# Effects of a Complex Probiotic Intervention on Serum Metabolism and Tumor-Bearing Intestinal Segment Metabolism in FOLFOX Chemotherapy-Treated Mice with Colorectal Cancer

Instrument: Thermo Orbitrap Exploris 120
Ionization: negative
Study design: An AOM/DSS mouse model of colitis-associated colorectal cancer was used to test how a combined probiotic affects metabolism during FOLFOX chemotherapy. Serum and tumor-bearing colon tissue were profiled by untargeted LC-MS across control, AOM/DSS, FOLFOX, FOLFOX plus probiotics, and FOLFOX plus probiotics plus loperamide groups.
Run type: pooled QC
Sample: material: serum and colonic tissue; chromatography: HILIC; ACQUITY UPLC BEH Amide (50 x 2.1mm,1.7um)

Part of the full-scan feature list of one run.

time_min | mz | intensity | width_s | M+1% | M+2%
3.03 | 842.827 | 1.9e6 | 3 | 22 | 63
3.03 | 454.916 | 1.6e6 | 3 | - | -
3.03 | 980.739 | 1.5e6 | 3 | 44 | 98
3.03 | 604.863 | 1.3e6 | 5 | 16 | 45
3.03 | 736.792 | 1.3e6 | 3 | - | -
3.03 | 550.875 | 1.2e6 | 6 | 25 | 48
3.03 | 552.894 | 1.2e6 | 3 | - | -
3.03 | 737.787 | 1.0e6 | 4 | - | -
3.03 | 650.850 | 1.0e6 | 5 | 12 | 25
3.03 | 735.796 | 9.7e5 | 3 | - | -
3.03 | 452.899 | 9.5e5 | 5 | - | -
3.03 | 1080.707 | 9.3e5 | 3 | - | -
3.03 | 434.946 | 9.3e5 | 4 | - | -
3.03 | 953.708 | 9.3e5 | 3 | 64 | 38
3.03 | 835.764 | 8.7e5 | 3 | 81 | 45
3.03 | 436.905 | 8.6e5 | 3 | - | -
3.03 | 356.939 | 8.2e5 | 3 | - | -
3.03 | 940.803 | 8.2e5 | 3 | - | -
3.03 | 834.768 | 8.1e5 | 3 | - | -
3.03 | 338.928 | 7.9e5 | 4 | - | -
3.03 | 886.744 | 7.7e5 | 3 | - | -
3.03 | 903.726 | 7.6e5 | 3 | 85 | 61
3.03 | 885.749 | 7.2e5 | 3 | - | -
3.03 | 1078.715 | 7.0e5 | 3 | - | -
3.03 | 787.768 | 6.7e5 | 5 | - | -
3.03 | 952.713 | 6.2e5 | 3 | 62 | -
3.03 | 1002.697 | 6.1e5 | 3 | - | -
3.03 | 854.737 | 6.0e5 | 3 | - | -
3.03 | 532.923 | 5.9e5 | 3 | - | -
3.03 | 788.764 | 5.6e5 | 5 | - | -
3.03 | 690.807 | 5.4e5 | 3 | - | -
3.03 | 737.294 | 5.4e5 | 3 | - | -
3.03 | 738.781 | 5.3e5 | 4 | 51 | -
3.03 | 534.881 | 5.3e5 | 3 | - | -
3.03 | 71.875 | 5.2e5 | 3 | - | -
3.03 | 1050.690 | 5.0e5 | 3 | 101 | 100
3.03 | 1120.645 | 4.8e5 | 3 | - | -
3.03 | 1001.702 | 4.8e5 | 3 | - | -
3.03 | 786.281 | 4.3e5 | 3 | - | -
3.03 | 806.743 | 3.9e5 | 5 | - | -
3.03 | 833.773 | 3.7e5 | 3 | - | -
3.03 | 1122.633 | 3.7e5 | 3 | - | -
3.03 | 836.264 | 3.6e5 | 3 | - | -
3.03 | 902.729 | 3.5e5 | 3 | - | -
3.03 | 630.899 | 3.5e5 | 3 | - | -
3.03 | 688.306 | 3.4e5 | 3 | - | -
3.03 | 738.287 | 3.1e5 | 5 | - | -
3.03 | 853.741 | 3.1e5 | 3 | - | -
3.03 | 840.752 | 3.0e5 | 5 | - | -
3.03 | 906.213 | 3.0e5 | 4 | 108 | -
3.03 | 855.239 | 2.9e5 | 3 | - | -
3.03 | 494.955 | 2.9e5 | 6 | 37 | 41
3.03 | 904.227 | 2.8e5 | 3 | - | -
3.03 | 379.224 | 2.8e5 | 5 | - | -
3.03 | 412.906 | 2.8e5 | 4 | - | -
3.03 | 1071.653 | 2.7e5 | 3 | 92 | -
3.03 | 97.978 | 2.6e5 | 4 | - | -
3.03 | 954.208 | 2.6e5 | 3 | - | -
3.03 | 510.932 | 2.5e5 | 5 | - | -
3.03 | 438.902 | 2.5e5 | 3 | - | -
3.03 | 934.732 | 2.5e5 | 3 | - | -
3.03 | 788.269 | 2.5e5 | 3 | - | -
3.03 | 986.695 | 2.5e5 | 6 | - | -
3.03 | 755.765 | 2.5e5 | 4 | - | -
3.03 | 412.955 | 2.5e5 | 7 | - | -
3.03 | 592.830 | 2.4e5 | 4 | - | -
3.03 | 884.259 | 2.4e5 | 3 | - | -
3.03 | 837.256 | 2.4e5 | 3 | 165 | -
3.03 | 887.731 | 2.3e5 | 5 | - | -
3.03 | 687.310 | 2.3e5 | 3 | - | -
3.03 | 534.921 | 2.2e5 | 3 | - | -
3.03 | 905.219 | 2.2e5 | 3 | - | -
3.03 | 76.313 | 2.2e5 | 5 | - | -
3.03 | 436.944 | 2.1e5 | 3 | - | -
3.03 | 1022.663 | 2.1e5 | 5 | - | -
3.03 | 171.006 | 2.0e5 | 3 | - | -
3.03 | 985.717 | 2.0e5 | 3 | - | -
3.03 | 240.951 | 2.0e5 | 3 | - | -
3.03 | 672.793 | 1.8e5 | 4 | - | -
3.03 | 1121.145 | 1.7e5 | 3 | - | -
3.03 | 1055.658 | 1.5e5 | 4 | - | -
3.03 | 382.954 | 1.5e5 | 3 | - | -
3.03 | 507.978 | 1.5e5 | 3 | - | -
3.03 | 768.811 | 1.5e5 | 6 | - | -
3.03 | 608.909 | 1.4e5 | 3 | - | -
3.03 | 158.980 | 1.4e5 | 5 | - | -
3.04 | 1003.692 | 6.6e5 | 3 | 54 | -
3.04 | 855.730 | 6.3e5 | 3 | 53 | 35
3.04 | 805.749 | 4.4e5 | 4 | 54 | -
3.04 | 1100.675 | 3.5e5 | 3 | 89 | 74
3.04 | 1003.197 | 3.3e5 | 3 | 97 | 74
3.04 | 1140.609 | 3.0e5 | 3 | 80 | 48
3.04 | 935.728 | 3.0e5 | 3 | - | -
3.04 | 1103.653 | 2.9e5 | 3 | - | -
3.04 | 1053.179 | 2.8e5 | 3 | 106 | -
3.04 | 510.882 | 2.8e5 | 5 | - | -
3.04 | 1123.622 | 2.6e5 | 4 | - | -
3.04 | 665.803 | 2.5e5 | 3 | 69 | -
3.04 | 454.897 | 2.4e5 | 5 | - | -
3.04 | 804.752 | 2.4e5 | 4 | - | -
3.04 | 856.232 | 2.3e5 | 4 | 144 | -
3.04 | 132.946 | 2.3e5 | 5 | - | -
3.04 | 1118.651 | 2.2e5 | 3 | - | -
3.04 | 955.200 | 2.1e5 | 4 | 163 | -
3.04 | 391.151 | 2.1e5 | 3 | - | -
3.04 | 170.969 | 2.0e5 | 5 | - | -
3.04 | 401.208 | 1.8e5 | 5 | - | -
3.04 | 758.253 | 1.6e5 | 5 | - | -
3.04 | 144.973 | 1.6e5 | 6 | - | -
3.04 | 1151.651 | 1.5e5 | 3 | - | -
3.04 | 1152.638 | 1.4e5 | 3 | - | -
3.05 | 219.098 | 1.4e6 | 2 | - | -
3.05 | 648.850 | 1.3e6 | 7 | - | -
3.05 | 253.092 | 4.7e5 | 4 | - | -
3.05 | 756.759 | 3.8e5 | 5 | 49 | -
3.05 | 757.754 | 3.8e5 | 6 | - | -
3.05 | 807.739 | 3.4e5 | 4 | 35 | -
3.05 | 657.788 | 2.8e5 | 5 | - | -
3.05 | 742.775 | 2.6e5 | 6 | - | -
3.05 | 706.776 | 2.5e5 | 5 | - | -
3.05 | 202.938 | 2.5e5 | 3 | - | -
3.05 | 1005.674 | 2.5e5 | 4 | - | -
3.05 | 638.813 | 2.3e5 | 5 | - | -
3.05 | 345.213 | 2.2e5 | 4 | - | -
3.05 | 172.985 | 2.2e5 | 5 | - | -
3.05 | 789.260 | 1.7e5 | 5 | - | -
3.05 | 922.698 | 1.5e5 | 5 | - | -
3.05 | 1124.611 | 1.4e5 | 5 | - | -
3.05 | 417.321 | 1.4e5 | 67 | - | -
3.06 | 87.008 | 1.3e6 | 3 | - | -
3.06 | 119.017 | 8.3e5 | 3 | - | -
3.06 | 179.038 | 7.1e5 | 3 | - | -
3.06 | 689.783 | 4.0e5 | 11 | - | -
3.06 | 707.771 | 3.8e5 | 6 | - | -
3.06 | 352.211 | 3.6e5 | 6 | - | -
3.06 | 190.035 | 3.6e5 | 3 | - | -
3.06 | 658.782 | 3.3e5 | 6 | - | -
3.06 | 824.721 | 2.7e5 | 5 | - | -
3.06 | 708.765 | 2.5e5 | 6 | 53 | -
3.06 | 858.706 | 2.2e5 | 3 | - | -
3.06 | 308.160 | 2.1e5 | 4 | - | -
3.06 | 237.061 | 1.9e5 | 2 | - | -
3.06 | 173.056 | 1.9e5 | 3 | - | -
3.06 | 826.710 | 1.9e5 | 9 | - | -
3.06 | 924.688 | 1.9e5 | 7 | - | -
3.06 | 159.029 | 1.8e5 | 17 | - | -
3.06 | 112.988 | 1.8e5 | 2 | - | -
3.06 | 221.154 | 1.6e5 | 5 | - | -
3.06 | 142.998 | 1.6e5 | 4 | - | -
3.06 | 907.697 | 1.6e5 | 6 | - | -
3.07 | 244.093 | 4.5e5 | 3 | - | -
3.07 | 137.996 | 3.1e5 | 12 | - | -
3.07 | 690.785 | 3.1e5 | 6 | 40 | -
3.07 | 758.743 | 3.1e5 | 3 | - | -
3.07 | 659.775 | 3.0e5 | 5 | - | -
3.07 | 709.756 | 2.5e5 | 8 | - | -
3.07 | 147.946 | 2.4e5 | 7 | - | -
3.07 | 646.798 | 1.9e5 | 10 | - | -
3.07 | 639.807 | 1.5e5 | 7 | - | -
3.07 | 189.066 | 1.4e5 | 2 | - | -
3.08 | 644.799 | 3.5e5 | 9 | - | -
3.08 | 660.766 | 2.0e5 | 5 | - | -
3.09 | 159.077 | 1.8e6 | 3 | - | -
3.09 | 155.021 | 9.2e5 | 7 | - | -
3.09 | 102.056 | 5.5e5 | 3 | - | -
3.09 | 726.744 | 3.0e5 | 7 | 43 | -
3.09 | 729.721 | 1.5e5 | 7 | - | -
3.10 | 189.087 | 1.3e6 | 3 | - | -
3.10 | 158.970 | 7.8e5 | 11 | - | -
3.10 | 546.822 | 5.3e5 | 8 | 13 | 46
3.10 | 114.980 | 5.1e5 | 13 | - | -
3.10 | 628.767 | 4.2e5 | 7 | 30 | 36
3.10 | 112.985 | 2.6e5 | 9 | - | -
3.10 | 592.811 | 2.3e5 | 8 | - | -
3.10 | 160.949 | 2.3e5 | 7 | - | -
3.10 | 105.019 | 1.6e5 | 11 | - | -
3.10 | 116.959 | 1.5e5 | 7 | - | -
3.10 | 610.785 | 1.4e5 | 5 | - | -
3.11 | 233.077 | 5.9e5 | 3 | - | -
3.11 | 590.811 | 5.0e5 | 8 | - | -
3.11 | 530.791 | 5.0e5 | 7 | 11 | 41
3.11 | 154.036 | 4.7e5 | 19 | - | -
3.11 | 304.033 | 2.4e5 | 3 | - | -
3.11 | 728.729 | 2.1e5 | 6 | - | -
3.11 | 690.771 | 2.0e5 | 5 | 61 | 66
3.11 | 494.833 | 2.0e5 | 9 | - | -
3.11 | 117.954 | 1.9e5 | 11 | - | -
3.13 | 350.868 | 1.9e6 | 10 | 6 | 31
3.13 | 448.845 | 1.1e6 | 9 | 8 | 42
3.13 | 432.814 | 8.3e5 | 7 | 8 | 34
3.13 | 135.029 | 5.7e5 | 7 | - | -
3.13 | 630.747 | 1.8e5 | 5 | - | -
3.13 | 730.711 | 1.5e5 | 5 | - | -
3.14 | 334.837 | 1.4e6 | 9 | 5 | 25
3.14 | 252.892 | 1.1e6 | 10 | - | -
3.14 | 492.834 | 4.9e5 | 9 | - | -
3.14 | 394.858 | 4.1e5 | 10 | - | -
3.14 | 238.858 | 3.0e5 | 9 | - | -
3.14 | 181.014 | 2.4e5 | 12 | - | -
3.14 | 161.944 | 2.2e5 | 11 | - | -
3.14 | 201.113 | 2.1e5 | 3 | - | -
3.14 | 292.827 | 1.8e5 | 8 | - | -
3.14 | 434.793 | 1.6e5 | 7 | - | -
3.14 | 396.856 | 1.5e5 | 9 | - | -
3.14 | 494.813 | 1.5e5 | 7 | - | -
3.15 | 304.114 | 5.6e5 | 3 | - | -
3.15 | 103.003 | 5.5e5 | 13 | - | -
3.15 | 171.066 | 4.4e5 | 3 | - | -
3.15 | 296.882 | 3.1e5 | 10 | - | -
3.15 | 142.025 | 1.4e5 | 13 | - | -
3.16 | 236.860 | 1.3e6 | 10 | - | -
3.16 | 167.021 | 1.2e6 | 3 | - | -
3.16 | 175.072 | 9.0e5 | 3 | - | -
3.16 | 591.808 | 2.7e5 | 10 | - | -
3.16 | 254.890 | 2.3e5 | 9 | - | -
3.16 | 670.835 | 1.8e5 | 16 | - | -
3.16 | 156.005 | 1.6e5 | 14 | - | -
3.16 | 297.876 | 1.5e5 | 10 | - | -
3.17 | 493.830 | 2.9e5 | 11 | - | -
3.17 | 572.859 | 2.7e5 | 10 | - | -
3.17 | 215.103 | 2.6e5 | 3 | - | -
3.17 | 292.060 | 2.4e5 | 7 | - | -
3.17 | 211.001 | 1.5e5 | 3 | - | -
3.17 | 451.820 | 1.5e5 | 9 | - | -
3.18 | 228.027 | 7.6e5 | 5 | 7 | -
3.18 | 227.067 | 4.5e5 | 9 | - | -
3.18 | 395.853 | 3.5e5 | 10 | - | -
3.18 | 353.843 | 2.7e5 | 10 | - | -
3.18 | 530.848 | 1.4e5 | 10 | - | -
3.19 | 242.043 | 4.3e5 | 3 | - | -
3.19 | 474.882 | 3.7e5 | 10 | 11 | -
3.19 | 301.165 | 3.2e5 | 2 | - | -
3.21 | 191.056 | 8.8e5 | 4 | 10 | -
3.21 | 196.001 | 7.9e5 | 5 | - | -
3.21 | 376.065 | 2.6e5 | 3 | - | -
3.21 | 321.082 | 2.2e5 | 3 | - | -
3.21 | 274.104 | 2.1e5 | 2 | - | -
3.21 | 490.913 | 1.8e5 | 17 | - | -
3.21 | 214.012 | 1.5e5 | 5 | - | -
3.22 | 515.101 | 5.1e5 | 3 | 21 | -
3.22 | 306.034 | 2.2e5 | 3 | - | -
3.22 | 161.056 | 1.9e5 | 2 | - | -
3.22 | 303.059 | 1.6e5 | 3 | - | -
3.22 | 292.166 | 1.5e5 | 3 | - | -
3.23 | 185.093 | 1.1e6 | 3 | 9 | -
3.23 | 163.024 | 2.4e5 | 7 | - | -
3.23 | 432.871 | 2.4e5 | 9 | - | -
3.23 | 318.863 | 2.0e5 | 8 | - | -
3.23 | 217.107 | 1.5e5 | 2 | - | -
3.24 | 162.939 | 1.0e6 | 8 | - | -
3.24 | 136.964 | 5.2e5 | 3 | - | -
3.24 | 376.905 | 5.1e5 | 8 | 10 | 23
3.24 | 334.895 | 3.9e5 | 8 | - | -
3.24 | 329.918 | 2.6e5 | 3 | - | -
3.24 | 246.013 | 2.5e5 | 3 | - | -
3.24 | 243.038 | 2.0e5 | 3 | - | -
3.24 | 231.941 | 2.0e5 | 3 | - | -
3.24 | 202.083 | 1.9e5 | 3 | - | -
3.24 | 379.879 | 1.6e5 | 6 | - | -
3.24 | 264.040 | 1.6e5 | 3 | - | -
3.25 | 199.035 | 1.4e6 | 3 | 9 | -
3.25 | 128.035 | 1.3e6 | 3 | 6 | -
3.25 | 294.028 | 6.2e5 | 4 | 9 | -
3.25 | 278.928 | 5.9e5 | 8 | 6 | 16
3.25 | 236.918 | 2.7e5 | 7 | - | -
3.25 | 392.936 | 2.1e5 | 8 | - | -
3.25 | 220.887 | 1.4e5 | 7 | - | -
3.26 | 179.055 | 5.9e5 | 8 | - | -
3.26 | 230.039 | 3.8e5 | 3 | - | -
3.26 | 378.103 | 2.0e5 | 3 | - | -
3.26 | 133.014 | 1.5e5 | 18 | - | -
3.27 | 192.989 | 1.6e6 | 3 | - | -
3.27 | 190.015 | 1.4e6 | 3 | - | -
3.27 | 254.015 | 1.3e6 | 3 | 8 | -
3.27 | 321.082 | 5.9e5 | 2 | - | -
3.27 | 415.230 | 5.2e5 | 3 | - | -
3.27 | 306.039 | 4.6e5 | 3 | - | -
3.27 | 331.054 | 4.5e5 | 3 | - | -
3.27 | 165.019 | 3.7e5 | 10 | - | -
3.27 | 236.004 | 3.5e5 | 7 | - | -
3.27 | 360.931 | 3.4e5 | 3 | - | -
3.27 | 305.042 | 3.3e5 | 6 | - | -
3.27 | 135.970 | 2.6e5 | 14 | - | -
3.27 | 290.087 | 2.5e5 | 3 | - | -
3.27 | 376.962 | 1.7e5 | 3 | - | -
3.27 | 318.921 | 1.7e5 | 3 | - | -
3.27 | 278.986 | 1.7e5 | 3 | - | -
3.27 | 209.045 | 1.4e5 | 12 | - | -
3.29 | 175.072 | 1.8e6 | 5 | - | -
3.29 | 216.098 | 9.0e5 | 3 | - | -
3.29 | 262.954 | 6.7e5 | 2 | - | -
3.29 | 130.051 | 6.6e5 | 4 | - | -
3.29 | 508.963 | 6.4e5 | 3 | - | -
3.29 | 426.960 | 6.2e5 | 2 | - | -
3.29 | 344.957 | 6.1e5 | 3 | - | -
3.29 | 442.991 | 6.0e5 | 3 | - | -
3.29 | 360.988 | 5.1e5 | 3 | - | -
3.29 | 123.902 | 3.8e5 | 14 | - | -
3.29 | 194.905 | 1.8e5 | 3 | - | -
3.29 | 125.900 | 1.8e5 | 13 | - | -
3.30 | 161.056 | 6.7e5 | 5 | - | -
3.31 | 334.048 | 1.4e6 | 3 | - | -
3.31 | 416.051 | 1.4e6 | 3 | - | -
3.31 | 680.956 | 1.4e6 | 13 | - | -
3.31 | 614.984 | 1.3e6 | 14 | 50 | -
3.31 | 498.054 | 9.1e5 | 3 | - | -
3.31 | 252.045 | 7.9e5 | 3 | - | -
3.31 | 604.017 | 7.3e5 | 3 | - | -
3.31 | 686.021 | 6.7e5 | 3 | - | -
3.31 | 374.041 | 5.4e5 | 3 | - | -
3.31 | 786.919 | 5.0e5 | 3 | - | -
3.31 | 647.970 | 4.5e5 | 9 | 43 | -
3.31 | 580.057 | 4.0e5 | 3 | - | -
3.31 | 802.951 | 3.6e5 | 13 | 80 | -
3.31 | 320.996 | 3.4e5 | 7 | - | -
3.31 | 868.923 | 3.1e5 | 12 | - | -
3.31 | 700.953 | 2.9e5 | 3 | - | -
3.31 | 791.981 | 2.9e5 | 5 | - | -
3.31 | 292.038 | 2.4e5 | 3 | - | -
3.31 | 607.470 | 1.9e5 | 11 | - | -
3.31 | 595.490 | 1.8e5 | 7 | - | -
3.32 | 173.017 | 1.7e6 | 3 | - | -
3.32 | 821.000 | 1.1e6 | 5 | 19 | -
3.32 | 762.958 | 1.1e6 | 12 | - | -
3.32 | 591.023 | 1.0e6 | 11 | 16 | -
3.32 | 715.036 | 1.0e6 | 3 | 22 | -
3.32 | 586.972 | 9.4e5 | 11 | - | -
3.32 | 668.975 | 8.7e5 | 3 | - | -
3.32 | 627.974 | 8.6e5 | 9 | - | -
3.32 | 696.987 | 8.5e5 | 13 | 41 | -
3.32 | 639.954 | 7.0e5 | 11 | - | -
3.32 | 594.988 | 6.7e5 | 7 | - | -
3.32 | 844.961 | 6.6e5 | 8 | - | -
3.32 | 709.977 | 5.9e5 | 3 | - | -
3.32 | 606.968 | 5.8e5 | 11 | - | -
3.32 | 903.003 | 5.3e5 | 5 | - | -
3.32 | 778.990 | 5.3e5 | 9 | 22 | -
3.32 | 926.964 | 5.2e5 | 5 | 23 | -
3.32 | 171.027 | 5.1e5 | 7 | - | -
3.32 | 721.956 | 5.1e5 | 7 | 49 | -
3.32 | 402.998 | 5.0e5 | 6 | - | -
3.32 | 533.988 | 4.5e5 | 12 | - | -
3.32 | 553.986 | 3.5e5 | 11 | - | -
3.32 | 750.978 | 3.4e5 | 7 | - | -
3.32 | 485.001 | 3.4e5 | 5 | - | -
3.32 | 587.474 | 3.3e5 | 11 | - | -
3.32 | 884.953 | 3.1e5 | 10 | - | -
3.32 | 635.990 | 3.0e5 | 5 | - | -
3.32 | 774.939 | 3.0e5 | 9 | - | -
3.32 | 575.492 | 2.9e5 | 7 | - | -
3.32 | 94.980 | 2.9e5 | 5 | - | -
3.32 | 1008.968 | 2.9e5 | 4 | - | -
3.32 | 553.009 | 2.8e5 | 3 | - | -
3.32 | 512.985 | 2.8e5 | 11 | - | -
3.32 | 688.973 | 2.7e5 | 8 | - | -
3.32 | 658.972 | 2.6e5 | 14 | - | -
3.32 | 209.004 | 2.5e5 | 5 | - | -
3.32 | 860.992 | 2.4e5 | 8 | - | -
3.32 | 815.941 | 2.4e5 | 5 | - | -
3.32 | 729.974 | 2.4e5 | 3 | - | -
3.32 | 116.972 | 2.2e5 | 7 | - | -
3.32 | 904.980 | 2.0e5 | 5 | - | -
3.32 | 822.980 | 2.0e5 | 5 | - | -
3.32 | 827.921 | 1.7e5 | 9 | - | -
3.32 | 712.932 | 1.6e5 | 11 | - | -
3.32 | 681.456 | 1.5e5 | 13 | - | -
3.32 | 73.000 | 1.4e5 | 8 | - | -
3.33 | 398.052 | 2.0e6 | 3 | 11 | -
3.33 | 622.078 | 1.9e6 | 3 | 19 | -
3.33 | 316.050 | 1.8e6 | 3 | - | -
3.33 | 728.042 | 1.7e6 | 3 | 25 | -
3.33 | 119.016 | 1.4e6 | 3 | - | -
3.33 | 179.037 | 1.3e6 | 3 | - | -
3.33 | 234.046 | 1.3e6 | 3 | - | -
3.33 | 562.057 | 1.3e6 | 3 | - | -
3.33 | 155.001 | 1.2e6 | 4 | - | -
3.33 | 365.115 | 1.2e6 | 2 | - | -
3.33 | 704.081 | 1.1e6 | 3 | - | -
3.33 | 529.121 | 1.1e6 | 2 | - | -
3.33 | 241.091 | 1.1e6 | 3 | - | -
3.33 | 87.008 | 1.0e6 | 4 | - | -
3.33 | 810.045 | 9.1e5 | 3 | - | -
3.33 | 482.034 | 7.9e5 | 4 | - | -
3.33 | 663.497 | 7.7e5 | 3 | - | -
3.33 | 233.086 | 7.7e5 | 3 | - | -
3.33 | 752.004 | 5.6e5 | 3 | - | -
3.33 | 704.499 | 5.4e5 | 3 | - | -
3.33 | 750.024 | 5.2e5 | 3 | - | -
3.33 | 633.488 | 5.2e5 | 3 | - | -
3.33 | 373.009 | 5.0e5 | 4 | - | -
3.33 | 745.500 | 4.9e5 | 2 | - | -
3.33 | 675.478 | 4.7e5 | 4 | 52 | -
3.33 | 834.007 | 4.5e5 | 3 | - | -
3.33 | 674.489 | 4.5e5 | 3 | - | -
3.33 | 255.109 | 4.5e5 | 3 | - | -
3.33 | 586.018 | 4.2e5 | 4 | - | -
3.33 | 291.006 | 4.2e5 | 4 | - | -
3.33 | 202.082 | 4.2e5 | 2 | - | -
3.33 | 621.507 | 4.2e5 | 3 | - | -
3.33 | 196.993 | 4.1e5 | 5 | - | -
